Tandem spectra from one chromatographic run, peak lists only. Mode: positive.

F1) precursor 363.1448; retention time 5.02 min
m/z: 159.1170, 171.1167, 173.0961, 183.1166, 211.1119, 213.1275, 215.1072, 229.1224, 253.1229, 257.1182, 271.1335, 299.1280, 299.1641, 317.1389, 327.1245, 327.1563, 345.1324, 345.1724, 346.1303, 346.1695, 347.1494, 363.1425
Intensity: 107, 133, 99, 112, 138, 105, 123, 121, 153, 127, 138, 176, 147, 207, 113, 129, 219, 171, 163, 188, 123, 999

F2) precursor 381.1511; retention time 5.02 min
m/z: 173.0960, 187.1115, 203.1066, 229.1223, 255.1374, 257.1171, 271.1329, 273.1482, 289.1436, 299.1271, 301.1429, 317.1386, 319.1542, 329.1383, 335.1491, 345.1335, 347.1125, 347.1495, 363.1450, 364.1391, 365.1611, 381.1526
Intensity: 322, 287, 285, 388, 292, 295, 426, 296, 291, 290, 574, 559, 461, 366, 313, 318, 319, 707, 535, 348, 655, 999

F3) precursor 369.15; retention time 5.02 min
m/z: 109.0648, 173.0962, 199.1118, 203.1069, 215.1070, 217.1223, 243.1375, 245.1168, 259.1326, 271.1324, 287.1275, 289.1431, 305.1367, 307.1536, 317.1378, 335.1116, 335.1488, 351.1437, 352.1424, 353.1226, 353.1598, 369.1545
Intensity: 390, 373, 376, 400, 390, 443, 427, 410, 392, 405, 555, 841, 621, 598, 731, 658, 999, 504, 381, 459, 742, 437

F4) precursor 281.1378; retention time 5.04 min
m/z: 81.0701, 101.0598, 105.0698, 107.0854, 119.0853, 133.1014, 135.0806, 137.0599, 145.1014, 149.0960, 161.0959, 175.1114, 203.1056, 217.1225, 221.1169, 235.1327, 236.1285, 245.1173, 249.1253, 263.1275, 264.1246, 281.1368
Intensity: 182, 184, 204, 216, 223, 214, 180, 184, 236, 187, 226, 188, 206, 297, 263, 309, 238, 195, 331, 521, 380, 999

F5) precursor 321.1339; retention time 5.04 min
m/z: 133.1013, 145.1011, 157.1015, 159.1169, 171.1166, 173.0952, 187.1120, 201.1270, 215.1075, 215.1436, 229.1223, 243.1379, 257.1165, 257.1521, 275.1286, 277.1551, 285.1485, 303.1236, 303.1595, 304.1197, 304.1562, 321.1323
Intensity: 132, 187, 208, 148, 172, 139, 163, 139, 183, 135, 177, 176, 177, 245, 193, 188, 168, 290, 239, 159, 258, 999

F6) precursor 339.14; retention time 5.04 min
m/z: 107.0854, 119.0855, 159.0808, 159.1166, 171.1171, 173.0964, 215.1071, 217.1224, 229.1225, 247.1323, 259.1322, 261.1115, 275.1277, 277.1429, 293.1384, 303.1221, 305.1376, 317.1131, 321.1332, 323.1119, 323.1494, 339.1415
Intensity: 268, 253, 261, 268, 251, 254, 329, 265, 248, 258, 294, 251, 344, 344, 292, 295, 483, 281, 431, 279, 564, 999

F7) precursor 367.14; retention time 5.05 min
m/z: 109.0649, 159.1168, 187.1117, 229.1226, 241.1222, 243.1376, 259.1320, 287.1272, 287.1637, 303.1228, 305.1377, 315.1584, 321.1327, 331.1541, 333.1324, 333.1698, 349.1282, 349.1663, 350.1641, 351.1436, 351.1816, 367.1365
Intensity: 374, 368, 390, 522, 381, 468, 348, 596, 384, 535, 579, 381, 406, 479, 719, 473, 541, 335, 512, 758, 471, 999

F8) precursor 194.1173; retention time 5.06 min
m/z: 91.0543, 93.0701, 95.0491, 107.0493, 107.0856, 109.0648, 117.0697, 121.0647, 121.1012, 131.0855, 135.0441, 135.0805, 135.1169, 136.0475, 149.0597, 149.0961, 153.0909, 167.1069, 176.1063, 177.0906, 178.0494, 194.1175
Intensity: 18, 46, 24, 52, 52, 21, 17, 22, 39, 19, 563, 61, 21, 64, 33, 71, 27, 19, 16, 78, 23, 999

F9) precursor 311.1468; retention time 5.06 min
m/z: 107.0855, 119.0857, 145.1011, 159.1171, 161.0963, 173.0961, 187.1120, 205.1223, 231.1019, 247.1315, 248.1307, 249.1119, 249.1469, 266.1377, 275.1272, 277.1066, 277.1413, 293.1391, 294.1354, 295.1174, 295.1536, 311.1459
Intensity: 267, 327, 280, 370, 270, 331, 333, 273, 267, 267, 275, 282, 276, 280, 341, 288, 402, 509, 432, 312, 364, 999

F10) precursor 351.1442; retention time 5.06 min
m/z: 105.0701, 171.1170, 199.1120, 213.1272, 229.1220, 241.1234, 243.1383, 259.1329, 271.1325, 273.1125, 287.1278, 289.1430, 305.1385, 315.1223, 315.1586, 317.1387, 333.1328, 333.1704, 334.1320, 334.1687, 335.1495, 351.1425
Intensity: 183, 195, 184, 206, 191, 204, 181, 201, 209, 216, 305, 240, 309, 179, 195, 285, 480, 229, 204, 279, 344, 999

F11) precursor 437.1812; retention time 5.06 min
m/z: 81.0699, 89.0598, 119.0856, 133.0859, 241.1217, 269.1165, 283.1316, 313.1449, 327.1599, 355.1531, 357.1318, 357.1705, 373.1654, 375.1408, 385.1686, 401.1622, 403.1317, 403.1850, 419.1743, 421.1404, 421.1889, 437.1853
Intensity: 268, 792, 259, 412, 265, 279, 290, 305, 269, 270, 309, 270, 266, 426, 315, 336, 536, 333, 443, 298, 266, 999

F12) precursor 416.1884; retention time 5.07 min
m/z: 89.0598, 95.0493, 107.0856, 109.0652, 123.0803, 133.0860, 161.0965, 173.0957, 175.1115, 203.1066, 257.1171, 275.1270, 317.1378, 321.1351, 335.1486, 345.1335, 353.1654, 363.1446, 381.1567, 382.1573, 399.1414, 416.1839
Intensity: 999, 369, 476, 553, 421, 633, 445, 392, 417, 380, 421, 374, 609, 378, 665, 505, 509, 804, 911, 400, 607, 959

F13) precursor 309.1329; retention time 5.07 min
m/z: 95.0492, 109.0649, 121.1012, 124.0756, 133.1012, 135.0807, 161.0960, 175.1115, 203.1064, 217.1230, 230.1868, 236.1277, 245.1167, 247.1318, 263.1276, 264.1241, 291.1232, 291.1592, 292.1193, 292.1554, 293.1380, 309.1317
Intensity: 256, 405, 251, 469, 273, 269, 289, 287, 387, 374, 341, 328, 513, 281, 334, 498, 490, 268, 369, 331, 468, 999

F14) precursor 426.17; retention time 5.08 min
m/z: 89.0599, 157.1010, 215.1070, 229.1224, 243.1013, 255.1386, 257.1172, 271.1324, 275.1283, 299.1276, 303.1227, 317.1385, 327.1220, 327.1565, 345.1331, 345.1707, 363.1442, 373.1233, 373.1676, 391.1333, 391.1763, 409.1446
Intensity: 427, 371, 403, 366, 371, 370, 414, 439, 405, 571, 393, 614, 371, 405, 999, 544, 861, 498, 619, 926, 559, 791

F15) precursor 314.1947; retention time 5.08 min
m/z: 81.0702, 93.0698, 100.0393, 105.0699, 107.0855, 108.0887, 109.0648, 109.1012, 110.0601, 111.0441, 124.1122, 125.0961, 135.0805, 152.1070, 153.0911, 170.1176, 171.1202, 187.1116, 233.1169, 279.1227, 296.1848, 297.1325
Intensity: 169, 73, 149, 72, 967, 105, 90, 180, 138, 141, 188, 187, 145, 251, 348, 999, 139, 74, 97, 113, 254, 77

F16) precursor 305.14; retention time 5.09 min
m/z: 105.0699, 109.0650, 121.1014, 145.1013, 157.1011, 159.1172, 171.1165, 173.0959, 185.0959, 199.1121, 213.1286, 217.1225, 241.1218, 259.1331, 260.1287, 261.1599, 273.1217, 287.1287, 287.1620, 288.1244, 288.1617, 305.1387
Intensity: 127, 122, 142, 137, 194, 187, 209, 128, 125, 139, 169, 141, 182, 215, 205, 191, 192, 220, 193, 279, 123, 999

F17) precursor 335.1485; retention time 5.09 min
m/z: 95.0494, 107.0856, 109.0649, 135.0803, 157.1017, 159.1174, 161.0961, 171.1167, 173.0960, 197.1322, 215.1060, 229.1222, 243.1376, 271.1334, 289.1432, 290.1420, 299.1279, 317.1392, 318.1382, 318.1675, 319.1559, 335.1481
Intensity: 104, 134, 132, 107, 149, 126, 132, 148, 112, 123, 136, 162, 155, 192, 226, 124, 168, 309, 231, 176, 116, 999

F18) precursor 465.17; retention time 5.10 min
m/z: 95.0493, 97.0648, 109.0650, 119.0856, 147.0809, 149.0962, 161.0966, 173.0964, 253.1219, 295.1320, 337.1423, 339.1602, 385.1664, 401.1605, 403.1771, 413.1610, 431.1746, 447.1648, 447.3511, 448.1597, 449.1857, 465.1724
Intensity: 207, 180, 173, 198, 164, 161, 177, 174, 164, 171, 167, 198, 245, 257, 205, 163, 297, 238, 245, 200, 197, 999

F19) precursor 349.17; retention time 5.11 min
m/z: 119.0856, 144.0447, 145.1006, 157.1013, 161.0965, 173.0961, 183.1168, 187.1118, 197.0959, 199.1117, 215.1077, 225.1273, 229.1217, 243.1384, 257.1533, 285.1127, 285.1484, 303.1230, 303.1595, 313.1434, 331.1545, 332.1510
Intensity: 390, 392, 492, 547, 384, 382, 414, 412, 368, 379, 473, 414, 440, 597, 496, 468, 728, 462, 483, 406, 999, 740

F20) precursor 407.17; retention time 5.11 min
m/z: 87.0442, 89.0599, 157.1014, 199.1118, 215.1066, 225.1275, 241.1226, 269.1175, 283.1326, 325.1429, 327.1587, 343.1552, 362.1654, 371.1488, 373.1258, 373.1664, 389.1213, 389.1624, 390.1547, 391.1321, 391.1779, 407.1694
Intensity: 201, 184, 130, 135, 140, 139, 136, 133, 166, 142, 131, 226, 143, 185, 157, 136, 158, 271, 237, 142, 130, 999

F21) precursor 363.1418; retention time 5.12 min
m/z: 145.1015, 171.1171, 185.0957, 199.1125, 211.1130, 229.1212, 257.1164, 271.1329, 287.1393, 299.1273, 299.1636, 301.1433, 317.1393, 318.1372, 327.1292, 327.1553, 345.1354, 345.1665, 346.1283, 346.1665, 347.1506, 363.1426
Intensity: 121, 106, 104, 108, 109, 126, 113, 129, 260, 167, 112, 129, 210, 110, 121, 128, 228, 182, 143, 172, 109, 999

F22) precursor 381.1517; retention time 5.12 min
m/z: 157.1012, 171.1168, 187.1120, 199.1119, 201.0909, 215.1073, 229.1221, 257.1167, 271.1324, 273.1476, 289.1430, 299.1280, 301.1428, 317.1382, 319.1542, 329.1382, 345.1337, 347.1492, 363.1413, 364.1382, 365.1604, 381.1528
Intensity: 263, 260, 268, 260, 279, 300, 290, 328, 275, 307, 302, 313, 472, 497, 470, 366, 389, 711, 455, 326, 697, 999

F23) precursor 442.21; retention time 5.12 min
m/z: 95.0492, 109.0647, 189.0909, 241.1226, 255.1382, 273.1121, 283.1328, 301.1432, 315.1580, 325.1433, 329.1387, 333.1333, 343.1543, 361.1281, 361.1641, 371.1526, 379.1339, 389.1218, 389.1626, 407.1242, 407.1774, 425.1789
Intensity: 433, 403, 426, 384, 397, 374, 508, 490, 517, 420, 394, 533, 799, 756, 699, 449, 488, 425, 999, 817, 833, 511

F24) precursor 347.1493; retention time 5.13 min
m/z: 95.0492, 105.0700, 107.0857, 109.0650, 119.0857, 145.1013, 157.1015, 159.1170, 171.1166, 185.0959, 187.1119, 199.1116, 241.1218, 255.1392, 283.1334, 301.1431, 302.1433, 329.1395, 329.1776, 330.1361, 330.1732, 347.1481
Intensity: 109, 107, 126, 108, 97, 105, 124, 104, 101, 110, 106, 102, 116, 154, 169, 228, 153, 205, 120, 178, 126, 999

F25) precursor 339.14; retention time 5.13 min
m/z: 107.0857, 145.1013, 159.1171, 173.0962, 187.1115, 215.1075, 229.1232, 231.1385, 233.1169, 259.1325, 275.1280, 277.1432, 287.1273, 293.1378, 303.1225, 305.1375, 317.1130, 321.1332, 322.1317, 322.1678, 323.1486, 339.1424
Intensity: 333, 371, 332, 344, 341, 323, 388, 380, 358, 475, 458, 350, 337, 436, 398, 464, 632, 671, 438, 362, 762, 999

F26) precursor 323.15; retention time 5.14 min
m/z: 119.0854, 145.1014, 157.1013, 161.0963, 173.0960, 175.1122, 189.0911, 199.1127, 203.1065, 217.1222, 231.1384, 245.1171, 259.1321, 277.1437, 278.1400, 287.1279, 289.1430, 305.1381, 306.1353, 306.1724, 307.1545, 323.1481
Intensity: 232, 216, 225, 234, 185, 188, 178, 191, 205, 265, 232, 191, 319, 250, 172, 182, 185, 455, 333, 173, 200, 999

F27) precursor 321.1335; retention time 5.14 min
m/z: 105.0697, 119.0856, 133.1011, 145.1011, 157.1014, 159.1172, 171.1169, 173.0964, 187.1118, 215.1065, 215.1424, 229.1229, 243.1374, 257.1156, 257.1533, 275.1283, 275.1637, 303.1241, 303.1573, 304.1258, 304.1556, 321.1323
Intensity: 204, 178, 160, 175, 207, 237, 196, 203, 202, 214, 170, 181, 187, 200, 178, 276, 189, 344, 284, 245, 261, 999

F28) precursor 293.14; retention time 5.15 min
m/z: 93.0701, 105.0702, 119.0856, 131.0854, 145.1014, 157.1012, 159.1171, 161.0964, 173.0961, 187.1118, 189.1275, 201.1283, 205.1226, 229.1221, 230.1192, 233.1175, 247.1320, 248.1293, 257.1174, 275.1290, 276.1240, 293.1384
Intensity: 238, 264, 220, 202, 289, 221, 279, 231, 221, 470, 210, 247, 205, 420, 205, 224, 296, 301, 228, 370, 426, 999

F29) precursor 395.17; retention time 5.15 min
m/z: 171.1166, 215.1072, 241.1226, 243.1382, 257.1169, 285.1480, 287.1281, 313.1427, 315.1223, 315.1591, 331.1538, 333.1381, 333.1674, 343.1544, 359.1489, 361.1277, 361.1653, 377.1610, 378.1587, 379.1335, 379.1815, 395.1708
Intensity: 319, 321, 326, 328, 337, 365, 339, 411, 360, 483, 581, 398, 439, 364, 363, 615, 539, 492, 491, 533, 501, 999

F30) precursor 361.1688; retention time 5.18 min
m/z: 81.0701, 95.0856, 100.1120, 107.0854, 121.1013, 143.0859, 145.1009, 185.0963, 187.1116, 188.1287, 203.1066, 269.1538, 273.1213, 297.1480, 309.1327, 315.1600, 316.1583, 325.1441, 343.1177, 343.1554, 344.1523, 361.1641
Intensity: 109, 107, 124, 134, 91, 94, 139, 103, 109, 131, 101, 98, 116, 128, 99, 146, 97, 109, 141, 233, 149, 999

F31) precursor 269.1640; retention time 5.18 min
m/z: 89.0598, 105.0699, 106.0733, 122.0964, 148.0757, 181.0860, 252.1382, 253.1416, 269.1645
Intensity: 93, 349, 36, 62, 129, 22, 999, 255, 84

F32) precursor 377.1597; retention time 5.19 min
m/z: 95.0492, 107.0856, 109.0647, 157.1015, 170.1177, 171.1171, 185.0963, 197.1325, 211.1122, 239.1059, 267.1372, 271.1328, 285.1493, 313.1428, 331.1553, 332.1517, 341.1380, 359.1498, 360.1457, 360.1898, 361.1692, 377.1587
Intensity: 83, 117, 79, 80, 78, 80, 86, 80, 100, 80, 98, 106, 95, 117, 102, 92, 122, 234, 193, 109, 97, 999

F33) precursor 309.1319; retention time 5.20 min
m/z: 109.0646, 145.1013, 159.1171, 161.0961, 171.1173, 189.0913, 203.1076, 217.1230, 227.1068, 231.1375, 236.1277, 245.1167, 263.1266, 264.1241, 275.1279, 277.1402, 291.1227, 291.1592, 292.1206, 292.1560, 293.1388, 309.1313
Intensity: 298, 302, 325, 304, 335, 277, 360, 357, 276, 320, 331, 539, 341, 541, 357, 655, 506, 390, 528, 333, 373, 999

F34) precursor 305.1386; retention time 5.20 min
m/z: 105.0697, 119.0858, 133.1013, 145.1013, 157.1010, 159.1171, 171.1172, 185.0957, 199.1122, 203.1065, 213.1277, 231.1388, 241.1231, 259.1346, 261.1603, 273.1218, 273.1596, 287.1311, 287.1646, 288.1272, 288.1616, 305.1380
Intensity: 136, 147, 126, 135, 210, 125, 162, 141, 126, 133, 136, 134, 147, 226, 225, 161, 324, 246, 144, 183, 175, 999

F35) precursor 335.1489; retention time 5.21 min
m/z: 105.0700, 109.0649, 119.0856, 145.1016, 157.1012, 159.1167, 171.1165, 173.0964, 187.1123, 197.1321, 215.1077, 215.1427, 229.1222, 243.1369, 257.1165, 271.1330, 289.1436, 290.1419, 317.1386, 318.1356, 318.1725, 335.1481
Intensity: 181, 193, 176, 175, 212, 205, 179, 197, 183, 197, 231, 190, 258, 254, 178, 288, 363, 195, 319, 287, 211, 999

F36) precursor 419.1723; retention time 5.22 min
m/z: 93.0699, 96.0443, 107.0853, 109.0648, 119.0855, 120.0569, 121.1011, 123.0804, 125.0598, 137.0597, 157.1016, 215.1066, 227.1065, 255.1385, 355.1536, 356.1551, 357.1674, 373.1674, 383.1477, 401.1627, 402.1528, 419.1689
Intensity: 88, 107, 126, 107, 77, 79, 85, 84, 74, 85, 76, 78, 84, 76, 107, 74, 86, 80, 80, 155, 141, 999

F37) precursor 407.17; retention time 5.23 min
m/z: 95.0491, 109.0650, 183.1172, 201.0906, 211.1115, 241.1224, 283.1326, 297.1475, 325.1431, 327.1590, 343.1539, 344.1544, 345.1706, 361.1672, 371.1482, 373.1252, 373.1670, 389.1595, 390.1559, 391.1295, 391.1824, 407.1688
Intensity: 132, 168, 119, 119, 123, 124, 141, 161, 184, 181, 231, 146, 188, 133, 194, 163, 197, 247, 247, 141, 159, 999

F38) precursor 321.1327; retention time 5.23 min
m/z: 119.0855, 147.1172, 157.1010, 159.1165, 171.1172, 175.1116, 187.1116, 201.1278, 215.1073, 229.1221, 243.1362, 245.1306, 257.1151, 257.1534, 275.1273, 275.1619, 285.1497, 303.1225, 303.1595, 304.1200, 304.1566, 321.1323
Intensity: 188, 158, 188, 167, 178, 226, 165, 198, 167, 230, 163, 159, 176, 281, 192, 166, 162, 223, 372, 162, 291, 999

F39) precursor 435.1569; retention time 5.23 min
m/z: 89.0597, 107.0851, 109.0643, 119.0849, 145.1006, 159.0795, 237.1260, 241.1206, 309.1447, 311.1267, 353.1363, 355.1513, 371.1463, 372.1451, 373.1621, 399.1375, 401.1609, 403.1365, 417.1492, 418.1473, 419.1721, 435.1593
Intensity: 146, 88, 105, 109, 85, 97, 91, 90, 89, 91, 87, 96, 112, 94, 107, 136, 148, 88, 182, 95, 120, 999

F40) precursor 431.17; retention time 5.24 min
m/z: 87.0441, 89.0598, 93.0697, 109.0650, 119.0854, 123.0805, 135.0803, 157.1017, 161.0962, 165.0910, 177.0910, 201.0909, 243.1382, 291.1226, 305.1384, 333.1333, 351.1433, 379.1374, 391.1357, 397.1481, 413.1613, 431.1711
Intensity: 115, 194, 114, 124, 107, 112, 123, 96, 110, 95, 135, 102, 100, 96, 100, 128, 195, 180, 135, 215, 108, 999

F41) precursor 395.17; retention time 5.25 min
m/z: 199.1117, 215.1076, 243.1377, 271.1325, 285.1483, 287.1276, 313.1425, 315.1219, 315.1584, 331.1538, 333.1331, 333.1701, 343.1543, 359.1490, 360.1493, 361.1282, 361.1655, 377.1602, 378.1566, 379.1328, 379.1796, 395.1696
Intensity: 272, 292, 283, 370, 318, 298, 338, 390, 490, 403, 372, 279, 354, 364, 325, 502, 701, 409, 353, 416, 481, 999

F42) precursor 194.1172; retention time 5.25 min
m/z: 79.0544, 91.0541, 93.0700, 95.0491, 105.0699, 107.0491, 107.0853, 109.0645, 117.0694, 118.0649, 121.0645, 121.1012, 131.0848, 135.0441, 135.0803, 135.1169, 136.0473, 149.0602, 149.0962, 153.0909, 177.0908, 194.1175
Intensity: 17, 27, 35, 19, 20, 53, 61, 23, 15, 16, 27, 46, 13, 570, 76, 42, 53, 29, 68, 20, 65, 999

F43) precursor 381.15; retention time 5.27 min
m/z: 215.1073, 229.1221, 241.1221, 243.1379, 255.1382, 257.1164, 257.1534, 271.1327, 273.1485, 285.1486, 299.1272, 301.1427, 317.1386, 319.1542, 329.1375, 335.1488, 345.1334, 347.1491, 363.1446, 364.1391, 365.1600, 381.1518
Intensity: 308, 421, 295, 346, 370, 323, 299, 361, 330, 300, 418, 584, 544, 465, 437, 319, 335, 789, 497, 295, 636, 999

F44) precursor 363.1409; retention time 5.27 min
m/z: 107.0859, 157.1018, 171.1163, 173.0963, 183.1167, 199.1127, 211.1130, 229.1224, 255.1388, 257.1167, 271.1337, 299.1299, 299.1656, 317.1397, 327.1640, 329.1400, 345.1330, 345.1707, 346.1313, 346.1698, 347.1459, 363.1431
Intensity: 117, 124, 125, 117, 130, 117, 123, 130, 121, 131, 155, 178, 120, 155, 152, 121, 250, 248, 121, 257, 131, 999

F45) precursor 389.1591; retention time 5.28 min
m/z: 81.0700, 85.0285, 95.0491, 95.0855, 107.0856, 109.0648, 121.1011, 130.0863, 135.0802, 143.0857, 145.1011, 171.1169, 196.0269, 199.1121, 245.1169, 343.1554, 344.1541, 371.1468, 371.1870, 372.1455, 372.1849, 389.1583
Intensity: 57, 66, 58, 63, 62, 64, 60, 69, 62, 55, 66, 66, 78, 55, 56, 64, 75, 108, 55, 76, 66, 999

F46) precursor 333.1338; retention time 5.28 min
m/z: 93.0700, 109.0646, 119.0855, 145.1010, 157.1016, 169.1011, 177.0910, 185.0961, 241.0970, 241.1224, 255.1115, 269.1223, 269.1535, 287.1305, 287.1641, 288.1237, 297.1480, 301.1152, 315.1231, 315.1602, 316.1563, 333.1317
Intensity: 127, 95, 114, 117, 97, 110, 106, 98, 129, 144, 158, 109, 115, 107, 103, 144, 121, 110, 166, 190, 168, 999

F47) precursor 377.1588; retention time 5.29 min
m/z: 83.0494, 93.0699, 107.0857, 199.1119, 225.1270, 239.1426, 241.1214, 267.1381, 269.1539, 285.1481, 295.1348, 299.1286, 313.1432, 315.1581, 331.1543, 332.1511, 341.1386, 343.1525, 359.1492, 360.1450, 361.1679, 377.1579
Intensity: 102, 86, 102, 91, 107, 85, 84, 95, 85, 102, 111, 97, 191, 130, 128, 248, 108, 91, 272, 139, 133, 999

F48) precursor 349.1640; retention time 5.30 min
m/z: 119.0860, 145.1013, 157.1014, 171.1165, 175.1119, 199.1122, 201.1274, 211.1125, 215.1071, 225.1288, 229.1224, 243.1365, 257.1531, 281.1493, 285.1487, 303.1584, 313.1432, 331.1172, 331.1541, 332.1509, 333.1327, 349.1633
Intensity: 121, 127, 127, 134, 117, 127, 112, 118, 126, 117, 138, 141, 152, 258, 227, 165, 157, 122, 274, 254, 118, 999

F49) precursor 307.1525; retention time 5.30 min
m/z: 107.0855, 109.0648, 119.0853, 133.1009, 135.0802, 145.1010, 148.1119, 157.1012, 159.1170, 161.0959, 171.1165, 173.0959, 201.0907, 201.1272, 219.1383, 243.1382, 261.1461, 262.1440, 262.2159, 289.1432, 290.1396, 307.1520
Intensity: 117, 92, 90, 92, 88, 109, 139, 97, 85, 92, 109, 101, 105, 104, 87, 138, 121, 122, 127, 201, 205, 999

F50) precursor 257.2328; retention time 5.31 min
m/z: 81.0701, 95.0490, 98.0601, 99.1168, 105.0699, 107.0853, 109.1009, 113.0597, 114.1026, 115.0867, 123.0440, 133.1008, 179.1067, 181.0871, 197.2011, 198.1853, 199.1884, 215.2112, 234.9515, 240.2072, 241.2108, 257.2336
Intensity: 18, 21, 18, 18, 17, 20, 38, 28, 207, 57, 30, 26, 26, 32, 110, 392, 61, 19, 32, 274, 56, 999

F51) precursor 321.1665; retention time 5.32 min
m/z: 107.0857, 109.0650, 121.1011, 145.1010, 147.1173, 157.1015, 159.1168, 171.1167, 173.0962, 187.1123, 215.1070, 231.1375, 257.1158, 257.1531, 275.1302, 275.1624, 276.1617, 285.1483, 303.1226, 303.1581, 304.1568, 321.1684
Intensity: 154, 135, 186, 161, 140, 159, 169, 136, 138, 173, 164, 129, 137, 244, 161, 190, 129, 136, 259, 317, 218, 999

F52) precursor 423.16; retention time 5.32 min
m/z: 159.1171, 183.1169, 215.1077, 255.1385, 271.1322, 283.1324, 297.1470, 301.1416, 313.1424, 315.1583, 325.1416, 343.1542, 345.1337, 359.1475, 361.1660, 371.1485, 387.1399, 389.1610, 405.1518, 406.1462, 407.1728, 423.1556
Intensity: 222, 214, 253, 264, 215, 233, 239, 260, 217, 224, 236, 491, 228, 312, 350, 367, 241, 607, 329, 273, 462, 999

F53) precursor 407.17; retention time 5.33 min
m/z: 109.0649, 145.1011, 225.1267, 241.1230, 255.1393, 271.1324, 283.1317, 299.1628, 301.1425, 325.1440, 327.1595, 343.1542, 345.1336, 345.1721, 371.1494, 373.1254, 373.1662, 389.1607, 390.1541, 391.1300, 391.1844, 407.1680
Intensity: 143, 140, 143, 142, 142, 144, 190, 149, 160, 137, 144, 221, 138, 154, 147, 176, 178, 349, 174, 148, 160, 999

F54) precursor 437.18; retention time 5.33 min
m/z: 157.1015, 173.0961, 223.1118, 227.1069, 311.1635, 329.1388, 339.1591, 357.1719, 359.1485, 374.1634, 375.1404, 375.1852, 385.1695, 401.1597, 403.1294, 403.1839, 419.1303, 419.1779, 420.1647, 421.1479, 421.1897, 437.1807
Intensity: 251, 265, 279, 309, 327, 261, 334, 344, 254, 262, 360, 289, 296, 335, 441, 415, 275, 307, 377, 309, 264, 999

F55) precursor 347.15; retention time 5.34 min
m/z: 107.0856, 109.0648, 119.0855, 121.1012, 157.1020, 159.1168, 161.0963, 171.1170, 185.1322, 187.1120, 199.1117, 211.1116, 213.1274, 241.1227, 255.1385, 283.1324, 283.1686, 301.1432, 329.1379, 329.1769, 330.1359, 347.1482
Intensity: 100, 101, 95, 93, 122, 87, 102, 104, 96, 96, 93, 92, 99, 87, 136, 174, 92, 187, 211, 144, 139, 999

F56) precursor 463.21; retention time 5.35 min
m/z: 87.0442, 93.0698, 95.0492, 105.0700, 109.0648, 119.0855, 123.0803, 133.1015, 135.0806, 149.0595, 157.1007, 159.0801, 167.0705, 187.1118, 197.0961, 201.0911, 427.1757, 429.1533, 445.1861, 446.1903, 447.3454, 463.2098
Intensity: 180, 187, 200, 203, 107, 112, 196, 178, 179, 180, 189, 176, 204, 197, 110, 109, 244, 104, 230, 272, 261, 999

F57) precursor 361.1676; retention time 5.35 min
m/z: 83.0492, 95.0856, 105.0699, 107.0854, 109.0646, 109.1010, 119.0854, 133.1012, 140.1436, 157.1013, 177.0909, 183.1170, 273.1247, 297.1485, 299.1632, 315.1244, 315.1592, 316.1570, 321.1680, 343.1557, 344.1509, 361.1639
Intensity: 93, 123, 95, 128, 106, 111, 111, 109, 113, 98, 99, 99, 181, 129, 94, 97, 166, 91, 136, 210, 129, 999

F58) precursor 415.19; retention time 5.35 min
m/z: 81.0701, 89.0599, 107.0856, 109.0647, 120.9953, 135.0805, 153.0910, 188.1278, 229.1228, 261.1118, 289.1425, 295.2017, 303.1223, 317.1387, 321.1328, 335.1489, 339.1452, 353.1578, 363.1443, 365.2060, 375.1397, 381.1543
Intensity: 407, 365, 999, 568, 411, 476, 623, 686, 357, 357, 376, 450, 422, 510, 481, 884, 388, 370, 837, 388, 461, 902

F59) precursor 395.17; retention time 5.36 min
m/z: 215.1077, 227.1068, 243.1375, 271.1325, 287.1280, 297.1478, 313.1428, 315.1221, 315.1585, 331.1539, 332.1544, 333.1358, 333.1699, 343.1551, 359.1496, 361.1275, 361.1651, 377.1611, 378.1552, 379.1339, 379.1811, 395.1689
Intensity: 248, 251, 286, 276, 251, 270, 313, 316, 474, 396, 272, 365, 316, 319, 447, 432, 553, 385, 262, 465, 337, 999

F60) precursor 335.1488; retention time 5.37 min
m/z: 109.0646, 119.0854, 145.1013, 159.1169, 164.0704, 171.1170, 173.0962, 187.1117, 189.0910, 201.1274, 215.1070, 227.1438, 229.1223, 243.1365, 271.1327, 289.1437, 317.1380, 317.1747, 318.1377, 318.1703, 319.1544, 335.1475
Intensity: 161, 157, 141, 168, 200, 164, 143, 142, 137, 159, 148, 137, 231, 227, 255, 337, 307, 193, 212, 202, 140, 999

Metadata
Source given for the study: environmental samples
MS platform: Q Exactive
Preparation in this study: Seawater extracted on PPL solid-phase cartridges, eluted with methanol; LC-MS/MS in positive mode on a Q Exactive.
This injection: method: positive mode; material: seawater dissolved organic matter; extract: PPL solid-phase extraction
Dataset: Marine DOM Hawaii K-Bay Survey
Accession: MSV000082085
